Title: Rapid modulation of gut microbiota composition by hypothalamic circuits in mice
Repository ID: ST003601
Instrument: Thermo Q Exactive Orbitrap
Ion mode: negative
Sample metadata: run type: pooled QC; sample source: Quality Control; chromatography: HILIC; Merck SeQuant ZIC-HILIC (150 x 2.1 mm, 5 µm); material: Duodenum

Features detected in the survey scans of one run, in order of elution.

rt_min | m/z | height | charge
30.13 | 112.9550 | 2.4e4 | -
30.13 | 118.0240 | 2.0e4 | -
30.19 | 106.0421 | 1.8e5 | -
30.19 | 110.0372 | 6.8e4 | -
30.19 | 107.0374 | 4.5e4 | -
30.19 | 130.0422 | 3.9e4 | -
30.24 | 66.0097 | 3.7e5 | -
30.24 | 91.0203 | 3.8e4 | -
30.24 | 191.1082 | 3.4e4 | -
30.30 | 182.9751 | 7.4e4 | -
30.30 | 137.0002 | 3.9e4 | -
30.30 | 154.9326 | 3.2e4 | -
30.35 | 140.0111 | 4.7e4 | -
30.35 | 174.0419 | 3.3e4 | -
30.35 | 166.0267 | 3.1e4 | -
30.35 | 113.0257 | 2.9e4 | -
30.35 | 222.8301 | 2.8e4 | -
30.35 | 90.9856 | 2.6e4 | -
30.35 | 144.9039 | 2.4e4 | -
30.35 | 146.9479 | 1.9e4 | -
30.40 | 182.9710 | 4.8e4 | -
30.40 | 195.0519 | 3.9e4 | -
30.40 | 173.0830 | 3.4e4 | -
30.40 | 229.0164 | 3.2e4 | -
30.40 | 291.8990 | 2.9e4 | -
30.40 | 350.1258 | 2.7e4 | -
30.40 | 211.0360 | 2.7e4 | -
30.40 | 171.8328 | 2.7e4 | -
30.40 | 251.8382 | 2.5e4 | -
30.40 | 128.9305 | 2.4e4 | -
30.40 | 147.9713 | 2.1e4 | -
30.46 | 138.0320 | 8.9e4 | -
30.46 | 146.9731 | 5.3e4 | -
30.46 | 119.9499 | 4.6e4 | -
30.46 | 177.9140 | 2.8e4 | -
30.46 | 184.9852 | 2.7e4 | -
30.46 | 123.9356 | 2.2e4 | -
30.46 | 187.0623 | 2.0e4 | -
30.51 | 168.8588 | 4.3e4 | -
30.51 | 99.9268 | 2.9e4 | -
30.51 | 164.0115 | 2.5e4 | -
30.56 | 72.9932 | 7.4e4 | -
30.56 | 146.9611 | 4.8e4 | -
30.56 | 84.0207 | 2.1e4 | -
30.56 | 179.0216 | 1.9e4 | -
30.62 | 112.8973 | 3.4e4 | -
30.62 | 114.9929 | 3.0e4 | -
30.62 | 62.9925 | 2.3e4 | -
30.62 | 143.8692 | 1.2e4 | -
30.67 | 137.0003 | 5.1e4 | -
30.67 | 329.1526 | 4.2e4 | -
30.67 | 127.8715 | 2.1e4 | -
30.73 | 112.9827 | 7.3e4 | -
30.73 | 183.0113 | 3.1e4 | -
30.78 | 134.9771 | 5.0e4 | -
30.78 | 229.0872 | 4.1e4 | -
30.78 | 154.9997 | 2.8e4 | -
30.78 | 157.0519 | 2.7e4 | -
30.78 | 131.0110 | 2.5e4 | -
30.78 | 154.9294 | 2.5e4 | -
30.78 | 142.9250 | 2.4e4 | -
30.78 | 128.9955 | 2.2e4 | -
30.78 | 127.0050 | 1.8e4 | -
30.83 | 91.0277 | 1.5e5 | -
30.83 | 293.1765 | 4.4e4 | -
30.83 | 137.9678 | 2.3e4 | -
30.83 | 168.9902 | 2.3e4 | -
30.83 | 147.0212 | 2.2e4 | -
30.83 | 453.2858 | 1.8e4 | -
30.89 | 186.0426 | 2.9e4 | -
30.94 | 82.9723 | 4.3e5 | -
30.94 | 91.0109 | 8.9e4 | -
30.94 | 74.9403 | 2.5e4 | -
30.94 | 172.9585 | 2.3e4 | -
30.94 | 148.0164 | 2.1e4 | -
30.99 | 124.9852 | 4.7e5 | -
30.99 | 140.0113 | 6.5e4 | -
30.99 | 191.1081 | 2.1e4 | -
31.05 | 135.0326 | 2.8e5 | 1
31.05 | 90.9807 | 1.5e5 | -
31.05 | 229.0130 | 6.0e4 | -
31.05 | 181.0376 | 3.9e4 | -
31.05 | 204.9325 | 2.8e4 | -
31.05 | 127.0525 | 2.5e4 | -
31.10 | 122.0372 | 3.1e4 | -
31.10 | 121.0419 | 2.8e4 | -
31.10 | 142.9828 | 2.7e4 | -
31.16 | 212.8854 | 3.6e4 | -
31.16 | 117.9299 | 3.6e4 | -
31.16 | 128.9953 | 3.3e4 | -
31.16 | 177.9139 | 2.8e4 | -
31.16 | 189.0418 | 2.7e4 | -
31.16 | 94.0166 | 2.7e4 | -
31.16 | 90.9865 | 2.6e4 | -
31.16 | 188.8891 | 2.3e4 | -
31.21 | 229.0849 | 4.5e4 | -
31.21 | 297.9849 | 3.9e4 | -
31.21 | 142.9740 | 3.8e4 | -
31.21 | 140.9770 | 3.5e4 | -
31.21 | 211.0363 | 3.2e4 | -
31.21 | 141.0318 | 2.7e4 | -
31.21 | 99.0095 | 2.6e4 | -
31.21 | 84.0288 | 2.4e4 | -
31.21 | 115.0413 | 2.3e4 | -
31.26 | 176.8439 | 3.0e4 | -
31.26 | 187.0264 | 2.9e4 | -
31.26 | 186.8980 | 2.4e4 | -
31.26 | 130.0423 | 1.9e4 | -
31.32 | 119.9500 | 4.2e4 | -
31.32 | 102.0205 | 2.9e4 | -
31.37 | 106.0421 | 1.5e5 | -
31.37 | 162.8429 | 1.3e5 | -
31.37 | 100.0048 | 3.8e4 | -
31.37 | 166.8375 | 3.6e4 | -
31.37 | 145.0168 | 2.8e4 | -
31.37 | 219.0145 | 2.8e4 | -
31.37 | 162.9137 | 2.7e4 | -
31.37 | 103.0410 | 2.7e4 | -
31.42 | 125.9301 | 3.8e5 | -
31.42 | 150.0018 | 4.7e4 | -
31.42 | 129.0400 | 2.9e4 | -
31.42 | 113.0257 | 2.8e4 | -
31.42 | 98.0256 | 2.6e4 | -
31.42 | 742.5399 | 2.4e4 | -
31.42 | 262.9371 | 2.3e4 | -
31.48 | 192.9296 | 3.3e4 | -
31.48 | 163.8741 | 3.0e4 | -
31.48 | 194.0831 | 2.7e4 | -
31.48 | 121.9526 | 2.6e4 | -
31.48 | 200.0322 | 2.5e4 | -
31.48 | 180.0344 | 2.0e4 | -
31.53 | 66.0097 | 4.4e5 | -
31.53 | 91.0281 | 1.5e5 | -
31.53 | 187.0622 | 2.6e4 | -
31.53 | 120.9291 | 2.1e4 | -
31.53 | 82.0301 | 2.0e4 | -
31.59 | 90.9813 | 1.5e5 | -
31.59 | 99.9268 | 3.3e4 | -
31.59 | 137.0116 | 2.3e4 | -
31.64 | 182.9593 | 2.9e4 | -
31.64 | 164.8919 | 2.3e4 | -
31.64 | 145.0630 | 2.0e4 | -
31.69 | 106.0421 | 3.8e5 | -
31.75 | 137.0003 | 6.9e4 | -
31.75 | 147.9713 | 3.2e4 | -
31.75 | 183.0183 | 3.2e4 | -
31.75 | 91.0203 | 2.9e4 | -
31.75 | 273.0754 | 2.7e4 | -
31.75 | 193.0875 | 2.4e4 | -
31.80 | 229.9375 | 3.8e4 | -
31.80 | 182.9606 | 3.0e4 | -
31.80 | 128.9306 | 2.4e4 | -
31.80 | 92.0351 | 2.4e4 | -
31.80 | 246.9267 | 2.2e4 | -
31.80 | 144.9039 | 2.0e4 | -
31.85 | 140.9873 | 9.6e4 | -
31.85 | 98.9076 | 2.9e4 | -
31.85 | 780.3463 | 2.6e4 | -
31.85 | 144.0313 | 2.5e4 | -
31.85 | 156.0324 | 1.8e4 | -
31.91 | 146.9609 | 5.8e4 | -
31.91 | 86.9973 | 2.9e4 | -
31.91 | 247.8929 | 2.7e4 | -
31.91 | 154.9314 | 2.5e4 | -
31.91 | 174.9649 | 2.3e4 | -
31.91 | 263.9550 | 2.2e4 | -
31.96 | 91.0015 | 5.8e5 | -
31.96 | 191.8595 | 3.8e4 | -
31.96 | 129.9375 | 2.8e4 | -
31.96 | 164.0000 | 2.7e4 | -
31.96 | 293.1787 | 2.7e4 | -
31.96 | 184.9851 | 2.7e4 | -
31.96 | 112.8972 | 2.3e4 | -
31.96 | 99.0095 | 2.3e4 | -
31.96 | 142.9828 | 2.3e4 | -
31.96 | 148.0527 | 2.0e4 | -
31.96 | 193.8161 | 1.9e4 | -
32.01 | 229.0130 | 5.3e4 | -
32.01 | 167.0109 | 2.2e4 | -
32.01 | 120.9291 | 2.1e4 | -
32.07 | 83.0255 | 4.7e5 | 1
32.07 | 94.0166 | 3.2e4 | -
32.07 | 199.8875 | 2.7e4 | -
32.07 | 263.8908 | 2.6e4 | -
32.07 | 291.8989 | 2.4e4 | -
32.07 | 119.0264 | 2.3e4 | -
32.07 | 136.0356 | 2.1e4 | -
32.07 | 276.9707 | 2.1e4 | -
32.12 | 112.9911 | 8.3e4 | -
32.12 | 146.9731 | 5.8e4 | -
32.12 | 98.0256 | 3.6e4 | -
32.12 | 201.9841 | 3.5e4 | -
32.12 | 109.0169 | 2.2e4 | -
32.12 | 766.5403 | 2.1e4 | -
32.17 | 106.0421 | 3.2e5 | -
32.17 | 186.0426 | 3.5e4 | -
32.17 | 183.0117 | 2.3e4 | -
32.23 | 123.9356 | 3.0e4 | -
32.23 | 119.9870 | 2.1e4 | -
32.23 | 147.0157 | 1.5e4 | -
32.28 | 280.8538 | 2.0e4 | -
32.34 | 66.0097 | 4.6e5 | -
32.34 | 91.0272 | 1.6e5 | -
32.34 | 137.0003 | 6.2e4 | -
32.34 | 82.0301 | 1.9e4 | -
32.39 | 137.9062 | 3.1e4 | -
32.39 | 127.0526 | 2.5e4 | -
32.39 | 144.9039 | 1.8e4 | -
32.44 | 182.9687 | 2.4e4 | -
32.44 | 212.9997 | 2.1e4 | -
32.50 | 122.8954 | 2.3e4 | -
32.50 | 350.1254 | 2.2e4 | -
32.55 | 89.0250 | 7.1e5 | -
32.55 | 115.0413 | 2.3e4 | -
32.55 | 208.9859 | 2.2e4 | -
32.55 | 303.0834 | 2.2e4 | -
32.60 | 163.8741 | 3.0e4 | -
32.60 | 162.8464 | 2.0e4 | -
32.66 | 176.8440 | 3.4e4 | -
32.71 | 137.0002 | 5.2e4 | -
32.71 | 273.0755 | 2.7e4 | -
32.71 | 152.0112 | 2.3e4 | -
32.87 | 89.0251 | 6.8e5 | -
32.87 | 134.0372 | 1.1e5 | -
